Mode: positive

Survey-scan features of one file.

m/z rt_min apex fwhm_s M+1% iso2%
669.416 9.90 2.4e3 48 - -
147.930 9.90 2.0e3 2 - -
794.566 9.91 1.7e3 13 - -
746.567 9.91 2.6e3 14 45 -
850.550 9.91 2.2e3 47 - -
746.578 9.93 2.5e3 4 - -
708.491 9.94 1.8e3 38 43 -
516.389 9.95 1.7e3 24 - -
832.579 9.95 6.2e3 7 - -
812.608 9.96 2.0e3 19 - -
229.142 9.96 9.6e3 4 - -
218.151 9.96 2.5e3 9 - -
833.583 9.97 3.3e3 26 68 27
768.550 9.97 2.5e3 21 - -
427.304 9.97 1.6e3 22 - -
430.913 9.98 1.6e3 10 - -
832.581 9.99 6.9e3 21 - -
783.565 9.99 5.2e3 24 - -
621.439 9.99 2.2e3 57 - -
110.071 9.99 5.8e3 173 - -
248.055 9.99 4.1e3 59 - -
229.139 10.00 9.4e3 6 - -
338.342 10.00 7.8e3 1 - -
310.312 10.00 6.3e3 2 - -
393.211 10.00 5.7e3 2 - -
316.935 10.00 4.9e3 1 - -
302.081 10.00 2.1e3 2 - -
122.096 10.00 1.9e3 50 - -
235.043 10.05 2.8e3 17 - -
171.154 10.05 1.5e3 1 - -
139.096 10.07 2.2e3 55 - -
98.071 10.07 1.6e3 131 - -
230.141 10.11 2.7e3 13 - -
354.282 10.13 1.9e3 7 - -
271.184 10.15 1.6e3 7 - -
301.076 10.16 2.2e3 40 - -
621.443 10.16 1.6e3 8 - -
229.139 10.17 8.4e3 10 - -
664.462 10.17 2.8e3 7 38 10
190.107 10.17 2.3e3 95 - -
354.285 10.18 2.0e3 10 - -
126.067 10.18 1.7e3 64 - -
725.555 10.19 2.0e3 35 - -
768.564 10.21 1.7e3 4 - -
754.537 10.22 1.7e3 10 - -
621.436 10.22 1.6e3 7 - -
229.142 10.22 8.7e3 10 - -
744.590 10.23 1.8e3 26 - -
768.549 10.23 1.7e3 6 - -
429.373 10.23 7.7e3 4 - -
430.378 10.23 7.1e3 4 26 -
204.123 10.23 1.7e3 35 - -
664.465 10.26 2.5e3 2 - -
218.151 10.39 2.6e3 14 - -
230.141 10.39 2.1e3 5 - -
174.104 10.41 1.5e3 9 - -
362.928 10.43 1.8e3 14 - -
139.100 10.46 1.8e3 3 - -
783.562 10.47 2.9e3 9 - -
229.139 10.49 7.7e3 3 - -
137.107 10.49 3.9e3 142 - -
167.153 10.49 3.0e3 3 - -
164.118 10.50 3.8e3 12 - -
152.118 10.50 3.0e3 12 - -
174.101 10.50 1.8e3 6 - -
171.185 10.50 1.7e3 4 - -
280.098 10.50 7.4e3 1 - -
310.312 10.50 6.8e3 2 - -
382.318 10.50 3.8e3 2 - -
316.931 10.50 3.2e3 1 - -
330.077 10.50 1.7e3 3 - -
150.102 10.51 7.5e3 10 - -
176.117 10.51 2.2e3 16 - -
133.074 10.51 2.0e3 9 - -
109.076 10.51 6.1e3 142 - -
274.273 10.51 3.4e3 4 - -
139.097 10.51 2.3e3 7 - -
204.122 10.51 2.2e3 3 - -
788.620 10.52 3.8e3 6 - -
100.112 10.53 6.6e3 6 - -
162.102 10.53 3.7e3 85 - -
97.076 10.53 8.7e3 4 - -
149.081 10.53 4.8e3 116 - -
126.067 10.55 1.9e3 18 - -
185.114 10.56 8.1e3 66 7 -
134.071 10.56 1.5e3 16 - -
152.089 10.57 1.8e3 2 - -
236.073 10.57 8.7e3 3 - -
218.151 10.58 4.5e3 3 - -
245.099 10.58 2.8e3 16 - -
318.926 10.58 2.5e3 3 - -
123.963 10.58 7.1e3 2 - -
326.875 10.58 4.9e3 3 - -
301.076 10.58 4.9e3 3 - -
62.930 10.58 3.8e3 2 - -
425.213 10.58 3.1e3 3 33 -
204.124 10.58 3.1e3 4 - -
441.296 10.58 2.7e3 3 - -
561.416 10.58 2.6e3 3 - -
175.097 10.58 2.3e3 15 - -
377.178 10.58 1.6e3 3 - -
357.956 10.58 1.5e3 3 - -
620.436 10.59 1.0e4 3 - -
532.384 10.59 1.0e4 16 - -
148.087 10.59 8.6e3 6 - -
713.441 10.59 7.2e3 2 36 -
189.114 10.59 5.5e3 9 - -
254.141 10.59 5.3e3 2 - -
177.113 10.59 3.5e3 11 - -
447.906 10.59 2.9e3 3 - -
190.111 10.59 2.8e3 2 - -
605.442 10.59 2.5e3 3 - -
649.462 10.59 1.8e3 3 - -
203.128 10.59 1.7e3 9 - -
243.941 10.59 1.6e3 3 - -
163.098 10.59 7.3e3 7 - -
327.201 10.59 5.5e3 1 - -
432.280 10.59 5.3e3 4 - -
708.493 10.59 4.3e3 2 - -
213.111 10.59 3.7e3 2 - -
306.892 10.60 6.3e3 5 - -
311.086 10.60 4.4e3 1 - -
492.812 10.60 1.0e4 1 - -
328.897 10.60 8.7e3 1 - -
861.619 10.60 8.5e3 2 - -
845.536 10.60 7.7e3 1 - -
453.784 10.60 7.5e3 1 - -
807.087 10.60 6.3e3 1 - -
856.573 10.60 6.0e3 2 - -
868.533 10.60 5.7e3 2 - -
544.339 10.60 3.6e3 2 - -
490.813 10.61 1.0e4 2 - -
331.843 10.61 1.0e4 3 - -
800.628 10.61 1.0e4 2 - -
463.744 10.61 1.0e4 2 - -
383.788 10.61 9.7e3 2 54 -
336.218 10.61 9.6e3 2 - -
822.640 10.61 9.3e3 2 32 -
786.070 10.61 8.8e3 1 - -
476.315 10.61 8.3e3 3 - -
750.042 10.61 7.8e3 1 - -
461.800 10.61 7.3e3 1 - -
738.531 10.61 7.3e3 2 - -
772.056 10.61 7.2e3 2 72 -
401.283 10.61 6.9e3 2 - -
478.760 10.61 6.9e3 2 - -
410.759 10.61 6.4e3 2 - -
788.897 10.61 6.1e3 1 - -
784.067 10.61 6.0e3 2 - -
476.749 10.61 5.9e3 1 - -
346.257 10.61 5.4e3 2 - -
777.064 10.61 5.4e3 1 - -
199.951 10.61 5.3e3 2 - -
492.344 10.61 5.2e3 1 - -
387.773 10.61 5.0e3 2 - -
437.780 10.61 4.9e3 2 - -
778.070 10.61 4.9e3 1 - -
464.350 10.61 4.9e3 2 - -
473.735 10.61 4.8e3 2 - -
417.284 10.61 4.8e3 2 - -
229.893 10.61 4.8e3 2 - -
445.822 10.61 4.4e3 2 - -
801.054 10.61 3.8e3 2 - -
450.295 10.61 3.7e3 2 - -
418.295 10.61 3.6e3 2 - -
797.074 10.61 3.5e3 1 - -
561.525 10.61 2.8e3 1 - -
730.585 10.61 1.0e4 2 - -
611.539 10.61 8.4e3 2 - -
408.776 10.61 6.7e3 1 - -
370.246 10.61 6.5e3 3 - -
370.749 10.61 6.4e3 3 - -
625.518 10.61 6.3e3 3 - -
422.227 10.61 6.0e3 1 75 -
360.844 10.61 5.9e3 3 - -
846.498 10.61 5.7e3 2 - -
339.289 10.61 5.6e3 3 - -
692.563 10.61 5.4e3 2 - -
583.506 10.61 5.0e3 2 - -
369.741 10.61 4.6e3 2 - -
503.295 10.61 4.5e3 2 - -
433.802 10.61 3.9e3 3 - -
486.246 10.61 3.5e3 3 - -
216.950 10.61 3.4e3 7 - -
651.534 10.61 2.9e3 2 - -
472.733 10.62 9.2e3 3 - -
421.226 10.62 8.9e3 2 - -
378.210 10.62 7.9e3 2 - -
432.765 10.62 5.1e3 2 - -
434.306 10.62 4.7e3 3 - -
359.167 10.62 4.3e3 2 - -
599.502 10.62 4.2e3 3 - -
494.242 10.62 3.8e3 2 - -
886.522 10.62 3.7e3 2 - -
484.285 10.62 3.5e3 2 - -
420.256 10.62 2.9e3 3 - -
335.169 10.62 1.1e4 2 - -
471.722 10.62 6.1e3 2 - -
407.252 10.62 6.0e3 2 - -
369.351 10.62 5.3e3 7 - -
